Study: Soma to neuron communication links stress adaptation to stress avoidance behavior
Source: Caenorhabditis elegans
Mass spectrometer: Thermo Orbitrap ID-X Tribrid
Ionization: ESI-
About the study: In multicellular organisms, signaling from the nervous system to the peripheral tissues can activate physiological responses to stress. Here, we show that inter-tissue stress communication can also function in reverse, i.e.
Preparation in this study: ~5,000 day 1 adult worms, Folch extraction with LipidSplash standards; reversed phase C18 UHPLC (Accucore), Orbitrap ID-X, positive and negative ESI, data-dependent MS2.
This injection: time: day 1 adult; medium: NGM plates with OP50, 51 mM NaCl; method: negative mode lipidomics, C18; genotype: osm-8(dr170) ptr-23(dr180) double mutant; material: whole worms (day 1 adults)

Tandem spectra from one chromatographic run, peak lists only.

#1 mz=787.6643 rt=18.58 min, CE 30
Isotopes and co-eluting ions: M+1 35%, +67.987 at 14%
- +++ (> 30 %): 121.0293 665.6289
- ++ (10–30 %): 664.6237 122.0332
- + (≤ 10 %): 666.6352 221.2378 89.1231

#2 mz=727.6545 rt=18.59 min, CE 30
- +++ (> 30 %): 667.6378
- ++ (10–30 %): 666.6351
- + (≤ 10 %): 665.6280 424.4156 281.2510 437.4212 425.4189 668.6413 253.2178 382.3780 619.6111 631.6228 380.3941 381.3796 436.4187 423.4041 649.6293

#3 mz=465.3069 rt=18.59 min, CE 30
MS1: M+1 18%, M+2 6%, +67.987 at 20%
- +++ (> 30 %): 59.0137 405.2878
- + (≤ 10 %): 63.0921 240.7806 317.0215 83.9939

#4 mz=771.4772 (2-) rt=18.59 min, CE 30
- +++ (> 30 %): 303.2330
- ++ (10–30 %): 304.2360 439.2281
- + (≤ 10 %): 152.9967 295.2654 305.2427 941.9418 259.2402 884.2062 1002.9437

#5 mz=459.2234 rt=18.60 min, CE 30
- +++ (> 30 %): 59.0139 459.2267 396.8297 363.4376 168.8689

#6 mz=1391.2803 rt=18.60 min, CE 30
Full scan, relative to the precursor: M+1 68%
- +++ (> 30 %): 665.6285 1306.4634 261.9841

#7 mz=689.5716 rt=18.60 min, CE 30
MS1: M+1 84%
- +++ (> 30 %): 100.9339 88.6607 540.1629 304.0515 90.4081 205.7520

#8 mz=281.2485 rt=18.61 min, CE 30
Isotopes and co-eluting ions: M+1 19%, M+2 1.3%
- +++ (> 30 %): 281.2485
- + (≤ 10 %): 116.9725

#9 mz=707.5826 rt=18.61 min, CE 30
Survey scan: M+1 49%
- +++ (> 30 %): 664.6288 219.9144 293.3510 248.9889 624.1136 585.2215 81.1174

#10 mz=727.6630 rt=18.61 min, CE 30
- +++ (> 30 %): 667.6386
- ++ (10–30 %): 281.2497 425.4139
- + (≤ 10 %): 279.2324 666.6281 668.6415 436.4177

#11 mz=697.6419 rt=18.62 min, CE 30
- +++ (> 30 %): 455.4294 412.3880 411.3856 467.4293 454.4278 466.4232 366.3839 365.3792
- ++ (10–30 %): 253.2186 241.2181 254.2222 679.6429 637.6318 410.3997 242.2211 270.2439 661.6341 437.4233

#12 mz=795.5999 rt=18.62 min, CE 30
- +++ (> 30 %): 765.5839 780.6085 235.0979
- ++ (10–30 %): 100.9337 220.0750 781.6093 158.9751 766.5917
- + (≤ 10 %): 709.3246 505.2126 122.8679

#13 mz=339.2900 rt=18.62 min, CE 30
- +++ (> 30 %): 339.2910
- ++ (10–30 %): 4535.1450 1139.1190 1842.4583 1147.5914 387.6887

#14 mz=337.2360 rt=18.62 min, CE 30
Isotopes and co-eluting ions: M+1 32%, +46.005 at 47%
- +++ (> 30 %): 255.2327
- ++ (10–30 %): 173.0462 62.0246 54.0506

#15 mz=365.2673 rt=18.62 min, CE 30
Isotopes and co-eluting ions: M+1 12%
- +++ (> 30 %): 283.2644
- ++ (10–30 %): 121.8674 189.8707 334.4093 69.0377

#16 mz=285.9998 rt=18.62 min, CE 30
- +++ (> 30 %): 59.0139
- ++ (10–30 %): 183.9689 201.9791

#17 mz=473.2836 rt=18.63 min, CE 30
- +++ (> 30 %): 473.2831 59.0139
- ++ (10–30 %): 337.3074
- + (≤ 10 %): 249.0666 62.0693 264.1316

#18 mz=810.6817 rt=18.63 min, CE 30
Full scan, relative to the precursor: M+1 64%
- +++ (> 30 %): 112.9855 145.0511
- ++ (10–30 %): 494.9531 87.0087 265.1871 370.2954 132.0909

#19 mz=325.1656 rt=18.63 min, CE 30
- +++ (> 30 %): 325.1681 225.1474 286.7550 290.1290 56.0208

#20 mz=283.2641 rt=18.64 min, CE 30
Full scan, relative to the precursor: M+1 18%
- +++ (> 30 %): 283.2641
- + (≤ 10 %): 59.0139

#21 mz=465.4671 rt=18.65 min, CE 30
- +++ (> 30 %): 59.0138 465.4730 405.2851
- ++ (10–30 %): 61.9883
- + (≤ 10 %): 130.9729 82.9784 197.1766 64.8868

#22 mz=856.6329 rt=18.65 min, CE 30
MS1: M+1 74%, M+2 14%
- +++ (> 30 %): 100.9336 158.9755
- ++ (10–30 %): 101.0244
- + (≤ 10 %): 676.6544 119.0357 391.1162 487.1745 374.8874 413.0301

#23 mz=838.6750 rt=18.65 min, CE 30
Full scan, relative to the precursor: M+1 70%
- +++ (> 30 %): 141.0166
- ++ (10–30 %): 696.6519 223.6667 409.5357 398.9590

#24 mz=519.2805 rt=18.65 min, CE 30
- +++ (> 30 %): 59.0138 427.4686 92.2471 112.9861 98.8470

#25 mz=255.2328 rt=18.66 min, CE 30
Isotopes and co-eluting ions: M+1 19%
- +++ (> 30 %): 255.2326
- + (≤ 10 %): 173.0461

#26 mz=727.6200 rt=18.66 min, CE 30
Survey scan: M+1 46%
- +++ (> 30 %): 281.2488 667.6417 100.9350 279.2349

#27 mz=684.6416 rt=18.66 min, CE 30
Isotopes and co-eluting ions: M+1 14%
- +++ (> 30 %): 625.6227 355.4408
- ++ (10–30 %): 225.1712 267.9243

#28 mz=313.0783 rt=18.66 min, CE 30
- +++ (> 30 %): 91.0219
- ++ (10–30 %): 59.0139
- + (≤ 10 %): 145.8881

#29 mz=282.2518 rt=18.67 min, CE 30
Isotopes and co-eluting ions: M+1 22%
- +++ (> 30 %): 282.2520
- + (≤ 10 %): 201.0248 63.2778 61.9832 160.2941 104.2512

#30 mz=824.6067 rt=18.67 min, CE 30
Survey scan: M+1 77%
- +++ (> 30 %): 100.9338 158.9758 475.3019 329.7474
- ++ (10–30 %): 501.3534 168.0331

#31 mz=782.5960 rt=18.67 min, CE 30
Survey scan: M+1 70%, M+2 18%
- +++ (> 30 %): 100.9337 158.9757
- ++ (10–30 %): 261.8881 437.0659

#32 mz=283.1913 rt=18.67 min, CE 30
- +++ (> 30 %): 201.0262

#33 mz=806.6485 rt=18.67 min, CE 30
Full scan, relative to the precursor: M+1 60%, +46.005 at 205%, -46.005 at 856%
- +++ (> 30 %): 141.0170 181.1408 323.7029 722.9745

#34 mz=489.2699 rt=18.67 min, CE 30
- +++ (> 30 %): 59.0139 373.9405 266.9633 229.0274 87.0090 337.3446 268.7207

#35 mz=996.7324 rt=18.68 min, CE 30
- +++ (> 30 %): 141.0170 248.3092 524.7906 316.2899 319.3298 245.8837 113.8677 340.8962 191.0600

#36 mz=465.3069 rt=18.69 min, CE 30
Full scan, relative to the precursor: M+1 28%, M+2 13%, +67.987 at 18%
- +++ (> 30 %): 59.0138 405.2863
- ++ (10–30 %): 61.9883
- + (≤ 10 %): 223.8591

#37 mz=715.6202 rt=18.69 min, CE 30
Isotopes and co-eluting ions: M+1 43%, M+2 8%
- +++ (> 30 %): 655.6302 654.6251 356.1388 460.8539

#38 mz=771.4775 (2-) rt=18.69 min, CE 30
- +++ (> 30 %): 303.2328
- ++ (10–30 %): 304.2379 305.2498 152.9966 439.2264
- + (≤ 10 %): 301.2150 968.0596 303.2743 599.5014 907.4985 222.3217

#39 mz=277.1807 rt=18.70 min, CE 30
- +++ (> 30 %): 277.1829 59.0138
- ++ (10–30 %): 194.1573

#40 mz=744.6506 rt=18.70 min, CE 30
- +++ (> 30 %): 121.0299 281.2492
- ++ (10–30 %): 438.1911 595.5027 194.0289 316.3860 526.6026 227.2901

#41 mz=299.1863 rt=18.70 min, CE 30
- +++ (> 30 %): 217.0037 59.0138
- ++ (10–30 %): 113.0619 170.1592 273.7300

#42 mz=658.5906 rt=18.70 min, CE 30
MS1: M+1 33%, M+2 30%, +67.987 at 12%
- +++ (> 30 %): 296.5105 379.4775 202.8418 103.6926

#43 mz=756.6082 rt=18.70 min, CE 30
- +++ (> 30 %): 121.0294 696.6523
- + (≤ 10 %): 411.3876 697.6498 466.4270 678.6261 406.0372 471.3253

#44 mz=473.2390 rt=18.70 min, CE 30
- +++ (> 30 %): 59.0138 87.0085 176.0051

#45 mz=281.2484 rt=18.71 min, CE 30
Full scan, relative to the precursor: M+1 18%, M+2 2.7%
- +++ (> 30 %): 281.2486
- + (≤ 10 %): 116.9726

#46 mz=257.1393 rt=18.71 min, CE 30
- +++ (> 30 %): 87.0091 257.1374 197.0816 56.9133 109.8934 55.8949 82.9876

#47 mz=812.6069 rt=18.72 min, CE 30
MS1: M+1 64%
- +++ (> 30 %): 100.9337 158.9756 145.0514 87.0091
- ++ (10–30 %): 769.6951 94.0065

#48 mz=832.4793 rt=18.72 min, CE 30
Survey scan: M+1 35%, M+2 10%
- +++ (> 30 %): 134.0189 284.5044 559.3648 350.7608

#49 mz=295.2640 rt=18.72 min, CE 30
- +++ (> 30 %): 295.2657
- ++ (10–30 %): 59.3341

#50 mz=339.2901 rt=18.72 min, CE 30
- +++ (> 30 %): 339.2881
- ++ (10–30 %): 302.1123 95.0398 244.9742 276.0782 245.0459 251.2232 150.8187 63.9756 166.0330 95.9191 134.9169 80.9588 61.9887 150.9128 201.0670 119.9602 303.9889

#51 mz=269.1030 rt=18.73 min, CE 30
- +++ (> 30 %): 72.9930

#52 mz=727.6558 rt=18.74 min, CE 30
- +++ (> 30 %): 667.6403
- ++ (10–30 %): 666.6365 425.4181 437.4190 253.2177
- + (≤ 10 %): 424.4147 436.4156 665.6305 381.3749 668.6465 382.3787 631.6221 254.2207 649.6326 423.4044 281.2496 635.6278 380.3925

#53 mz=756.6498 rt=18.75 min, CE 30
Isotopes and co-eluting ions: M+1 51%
- +++ (> 30 %): 121.0294 696.6512
- + (≤ 10 %): 697.6509 383.3518 426.3977 411.3864 466.4275 454.4266 122.0332 438.3923 281.2489

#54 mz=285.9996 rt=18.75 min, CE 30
- +++ (> 30 %): 59.0139

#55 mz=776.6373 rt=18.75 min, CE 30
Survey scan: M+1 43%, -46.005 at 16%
- +++ (> 30 %): 141.0169
- ++ (10–30 %): 716.5976 305.0837 491.4026 151.0886 413.7865
- + (≤ 10 %): 99.0392 375.9290 92.1098

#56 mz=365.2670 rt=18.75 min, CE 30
- +++ (> 30 %): 283.2644
- ++ (10–30 %): 365.2683 59.0135 138.5755
- + (≤ 10 %): 85.1978

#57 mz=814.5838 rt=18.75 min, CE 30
- +++ (> 30 %): 295.2641 339.3268
- ++ (10–30 %): 148.9523 267.2334
- + (≤ 10 %): 367.3585 296.2683 536.3738 281.2499 140.0121 196.0381 340.3329

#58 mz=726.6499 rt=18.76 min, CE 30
- +++ (> 30 %): 667.6401
- ++ (10–30 %): 666.6329 425.4173 437.4200 424.4159 253.2169
- + (≤ 10 %): 436.4176 381.3811 668.6487 382.3784 631.6230 665.6257 254.2215 423.4036 422.4034 241.2181 667.4887 619.6217

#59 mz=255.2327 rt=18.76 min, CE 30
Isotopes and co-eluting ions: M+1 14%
- +++ (> 30 %): 255.2326
- + (≤ 10 %): 173.0455 112.9278

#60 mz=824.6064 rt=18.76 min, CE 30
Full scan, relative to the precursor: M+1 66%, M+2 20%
- +++ (> 30 %): 100.9335 158.9753
- + (≤ 10 %): 159.0659 97.0662 159.9775 101.9343
